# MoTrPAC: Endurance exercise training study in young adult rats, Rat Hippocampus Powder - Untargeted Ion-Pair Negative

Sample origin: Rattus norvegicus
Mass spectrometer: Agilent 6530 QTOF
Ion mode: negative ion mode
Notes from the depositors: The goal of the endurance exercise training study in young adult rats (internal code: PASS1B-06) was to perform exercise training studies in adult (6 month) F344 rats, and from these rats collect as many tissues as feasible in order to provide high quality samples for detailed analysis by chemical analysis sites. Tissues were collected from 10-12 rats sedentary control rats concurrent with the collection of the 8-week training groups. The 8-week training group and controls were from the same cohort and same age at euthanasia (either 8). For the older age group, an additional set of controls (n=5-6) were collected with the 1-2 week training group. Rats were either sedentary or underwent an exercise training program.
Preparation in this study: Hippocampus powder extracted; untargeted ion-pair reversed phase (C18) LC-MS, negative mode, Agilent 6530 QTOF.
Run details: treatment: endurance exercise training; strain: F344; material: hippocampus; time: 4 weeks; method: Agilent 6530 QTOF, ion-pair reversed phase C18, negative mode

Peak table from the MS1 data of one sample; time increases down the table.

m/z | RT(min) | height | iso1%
1140.107 | 8.57 | 1.3e3 | 71
926.336 | 8.57 | 1.3e3 | -
125.938 | 8.57 | 1.2e3 | -
751.036 | 8.57 | 1.1e3 | -
83.303 | 8.57 | 1.1e3 | -
64.637 | 8.57 | 1.1e3 | -
504.046 | 8.58 | 3.9e3 | -
558.065 | 8.58 | 2.3e3 | -
461.997 | 8.58 | 2.2e3 | -
52.854 | 8.58 | 1.6e3 | -
83.249 | 8.58 | 1.5e3 | -
65.232 | 8.58 | 1.5e3 | -
67.032 | 8.58 | 1.4e3 | -
52.927 | 8.58 | 1.3e3 | -
718.108 | 8.58 | 1.1e3 | -
66.868 | 8.58 | 1.1e3 | -
84.448 | 8.58 | 1.1e3 | -
65.152 | 8.58 | 1.1e3 | -
127.218 | 8.58 | 1.1e3 | -
1096.103 | 8.60 | 3.7e3 | -
731.078 | 8.60 | 2.8e3 | 30
797.104 | 8.60 | 2.4e3 | -
54.575 | 8.60 | 1.5e3 | -
453.016 | 8.60 | 1.4e3 | -
66.537 | 8.60 | 1.2e3 | -
607.091 | 8.60 | 1.1e3 | -
778.094 | 8.60 | 1.0e3 | -
900.624 | 8.60 | 9.5e2 | -
1100.118 | 8.62 | 4.2e3 | 45
1163.106 | 8.62 | 3.9e3 | 37
1081.141 | 8.62 | 3.4e3 | 49
1182.123 | 8.62 | 3.2e3 | 41
1106.127 | 8.62 | 2.6e3 | 40
1081.644 | 8.62 | 2.2e3 | 78
586.049 | 8.62 | 1.5e3 | -
942.113 | 8.62 | 1.2e3 | -
953.147 | 8.62 | 1.2e3 | -
1120.082 | 8.62 | 1.1e3 | -
509.993 | 8.62 | 9.8e2 | -
513.036 | 8.63 | 4.3e3 | -
532.044 | 8.63 | 3.7e3 | 21
516.012 | 8.63 | 3.4e3 | -
816.048 | 8.63 | 2.3e3 | -
1185.094 | 8.63 | 2.1e3 | 53
608.029 | 8.63 | 2.0e3 | -
853.219 | 8.63 | 1.9e3 | -
1118.083 | 8.63 | 1.6e3 | -
822.060 | 8.63 | 1.5e3 | -
568.046 | 8.63 | 1.3e3 | -
795.061 | 8.63 | 1.3e3 | -
915.109 | 8.63 | 1.1e3 | -
59.015 | 8.63 | 1.1e3 | -
838.027 | 8.63 | 1.0e3 | -
535.019 | 8.65 | 2.5e3 | -
835.058 | 8.65 | 2.4e3 | -
819.085 | 8.65 | 2.1e3 | 35
1011.310 | 8.65 | 2.0e3 | 45
614.046 | 8.65 | 1.3e3 | -
611.004 | 8.65 | 1.3e3 | -
937.090 | 8.65 | 1.2e3 | -
920.040 | 8.65 | 9.8e2 | -
885.055 | 8.67 | 3.5e3 | -
970.034 | 8.67 | 1.6e3 | -
1191.105 | 8.67 | 1.2e3 | -
964.015 | 8.68 | 1.0e3 | -
986.003 | 8.68 | 9.2e2 | -
1096.288 | 8.72 | 1.1e3 | -
116.929 | 8.73 | 1.0e3 | -
306.077 | 8.75 | 2.4e3 | -
875.199 | 8.75 | 1.2e3 | -
854.220 | 8.75 | 1.0e3 | -
528.139 | 8.76 | 1.6e3 | 22
897.189 | 8.76 | 1.3e3 | -
505.000 | 8.80 | 9.9e2 | -
685.965 | 8.83 | 9.3e2 | -
463.011 | 8.85 | 9.4e2 | -
130.945 | 8.86 | 1.4e3 | -
600.989 | 8.90 | 1.4e3 | -
61.989 | 8.93 | 4.1e3 | -
328.045 | 8.95 | 1.1e3 | -
697.091 | 8.95 | 9.4e2 | -
955.973 | 8.96 | 9.3e2 | -
1002.172 | 8.98 | 3.8e3 | 41
962.182 | 8.98 | 3.7e3 | -
677.090 | 8.98 | 2.3e3 | -
528.139 | 8.98 | 2.1e3 | -
1140.290 | 8.98 | 1.4e3 | -
996.171 | 8.98 | 1.3e3 | -
845.362 | 8.98 | 9.2e2 | -
671.078 | 9.00 | 2.2e3 | -
1118.309 | 9.00 | 2.0e3 | 48
740.087 | 9.00 | 2.0e3 | -
984.163 | 9.00 | 1.4e3 | -
651.094 | 9.00 | 1.3e3 | -
753.082 | 9.00 | 1.3e3 | -
974.204 | 9.00 | 1.2e3 | -
950.190 | 9.00 | 1.1e3 | 106
1101.745 | 9.00 | 1.0e3 | 82
871.177 | 9.01 | 1.1e3 | -
846.362 | 9.01 | 1.0e3 | -
652.172 | 9.03 | 4.0e3 | 32
1090.754 | 9.03 | 1.6e3 | 64
917.218 | 9.03 | 1.3e3 | 63
948.173 | 9.05 | 1.3e3 | -
1092.254 | 9.05 | 1.2e3 | -
482.103 | 9.05 | 1.0e3 | -
275.089 | 9.06 | 1.7e3 | -
713.072 | 9.06 | 1.1e3 | -
607.114 | 9.06 | 1.0e3 | -
844.358 | 9.08 | 2.4e3 | -
731.102 | 9.08 | 1.2e3 | -
802.312 | 9.08 | 1.1e3 | -
261.073 | 9.10 | 3.0e3 | -
773.198 | 9.10 | 2.7e3 | -
667.064 | 9.10 | 2.5e3 | -
669.062 | 9.10 | 2.3e3 | 36
616.149 | 9.10 | 2.1e3 | -
303.120 | 9.10 | 1.8e3 | -
895.202 | 9.10 | 1.2e3 | -
1166.270 | 9.10 | 1.1e3 | 85
928.209 | 9.10 | 1.0e3 | -
1029.221 | 9.10 | 1.0e3 | -
247.058 | 9.11 | 1.9e3 | -
1007.239 | 9.11 | 1.8e3 | 49
733.050 | 9.11 | 1.6e3 | -
395.089 | 9.11 | 1.4e3 | -
734.066 | 9.11 | 1.1e3 | -
661.126 | 9.11 | 1.1e3 | -
939.701 | 9.11 | 1.0e3 | 54
1113.231 | 9.11 | 9.3e2 | -
881.191 | 9.13 | 1.3e3 | 72
762.067 | 9.13 | 1.2e3 | -
1097.253 | 9.15 | 4.1e3 | 41
1119.236 | 9.15 | 1.9e3 | 68
1141.219 | 9.15 | 1.2e3 | -
279.010 | 9.16 | 2.4e3 | -
397.037 | 9.16 | 1.4e3 | -
1170.204 | 9.16 | 1.4e3 | 50
391.018 | 9.16 | 1.4e3 | -
507.087 | 9.16 | 9.5e2 | -
1038.022 | 9.18 | 2.7e3 | 37
1148.218 | 9.18 | 1.4e3 | 71
117.020 | 9.20 | 2.6e3 | -
866.143 | 9.21 | 2.8e3 | -
304.061 | 9.21 | 2.1e3 | -
564.063 | 9.21 | 1.0e3 | -
1055.198 | 9.23 | 3.4e3 | 46
1033.215 | 9.23 | 2.6e3 | -
1077.179 | 9.23 | 1.6e3 | 61
843.134 | 9.23 | 1.3e3 | -
558.061 | 9.23 | 1.0e3 | -
210.028 | 9.23 | 1.0e3 | -
654.083 | 9.25 | 2.4e3 | -
421.065 | 9.25 | 2.1e3 | -
632.101 | 9.25 | 2.0e3 | -
768.127 | 9.25 | 1.7e3 | 67
557.092 | 9.25 | 1.6e3 | -
676.064 | 9.25 | 1.2e3 | -
887.102 | 9.25 | 1.2e3 | -
443.046 | 9.25 | 1.1e3 | -
1099.159 | 9.25 | 1.1e3 | 60
790.109 | 9.25 | 1.1e3 | -
824.178 | 9.26 | 4.4e3 | 37
1079.176 | 9.26 | 3.4e3 | -
1101.155 | 9.26 | 1.9e3 | -
888.123 | 9.26 | 1.4e3 | -
404.148 | 9.26 | 1.1e3 | -
882.108 | 9.26 | 9.3e2 | -
868.141 | 9.28 | 3.3e3 | 40
1062.018 | 9.28 | 3.1e3 | -
1035.211 | 9.28 | 2.5e3 | 26
717.124 | 9.28 | 2.3e3 | 42
236.023 | 9.28 | 2.3e3 | -
966.007 | 9.28 | 2.0e3 | -
931.135 | 9.28 | 1.8e3 | -
711.031 | 9.30 | 3.3e3 | -
859.070 | 9.30 | 2.9e3 | -
720.100 | 9.30 | 2.6e3 | -
322.044 | 9.30 | 2.6e3 | -
61.989 | 9.30 | 2.5e3 | -
672.006 | 9.31 | 4.0e3 | -
798.065 | 9.31 | 3.6e3 | 21
820.049 | 9.31 | 2.3e3 | -
951.133 | 9.31 | 1.4e3 | 48
648.033 | 9.31 | 1.3e3 | -
912.111 | 9.33 | 1.7e3 | -
1197.048 | 9.33 | 1.7e3 | 46
669.033 | 9.33 | 1.7e3 | -
650.027 | 9.33 | 1.3e3 | -
685.002 | 9.33 | 1.3e3 | -
663.013 | 9.33 | 1.1e3 | -
593.204 | 9.35 | 9.3e2 | -
1054.016 | 9.36 | 4.0e3 | -
1177.197 | 9.36 | 2.2e3 | 50
839.092 | 9.36 | 9.6e2 | -
705.999 | 9.38 | 3.7e3 | 48
778.046 | 9.38 | 2.0e3 | 38
823.080 | 9.38 | 1.9e3 | 24
664.974 | 9.38 | 1.8e3 | -
810.169 | 9.38 | 1.4e3 | -
